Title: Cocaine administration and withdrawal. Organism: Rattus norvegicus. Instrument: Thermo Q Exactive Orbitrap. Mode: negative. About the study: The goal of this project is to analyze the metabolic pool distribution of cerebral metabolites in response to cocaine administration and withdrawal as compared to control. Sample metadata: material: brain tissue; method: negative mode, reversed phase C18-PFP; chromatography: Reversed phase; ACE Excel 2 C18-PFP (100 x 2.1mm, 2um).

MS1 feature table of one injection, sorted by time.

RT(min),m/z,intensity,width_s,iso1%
1.48,204.0,5.0e4,2,16
1.48,501.2,4.0e4,2,26
1.48,290.0,1.7e4,2,-
1.48,160.1,1.1e4,2,-
1.48,454.2,8.4e3,3,-
1.48,543.1,8.2e3,2,-
1.49,384.1,5.2e4,2,25
1.49,355.1,7.3e3,2,-
1.49,400.2,7.2e3,3,27
1.49,548.2,7.1e3,2,-
1.49,317.2,6.6e3,2,-
1.49,505.1,6.2e3,3,-
1.50,236.1,2.8e4,2,14
1.50,494.8,2.7e4,1,17
1.50,453.2,1.4e4,2,-
1.50,224.2,1.1e4,2,-
1.50,471.9,9.0e3,1,44
1.50,272.2,7.3e3,2,-
1.50,506.2,6.9e3,2,33
1.51,243.1,2.8e4,2,29
1.51,469.7,7.5e3,3,-
1.51,221.1,3.1e4,2,-
1.51,440.2,1.8e4,2,21
1.51,465.2,1.3e4,2,31
1.51,647.2,7.5e3,2,45
1.52,167.1,2.3e4,2,15
1.52,283.1,1.5e4,2,29
1.52,256.2,1.1e4,2,-
1.52,238.1,7.7e3,1,-
1.52,166.1,6.1e3,2,-
1.53,324.1,3.5e4,2,17
1.53,350.1,1.8e4,5,-
1.53,301.2,1.6e4,2,-
1.53,219.1,1.1e4,2,-
1.53,499.1,7.7e3,2,-
1.53,475.2,7.6e3,3,-
1.53,530.3,6.2e3,3,-
1.54,216.1,4.0e4,2,15
1.54,622.0,2.7e4,1,-
1.54,302.2,1.3e4,3,-
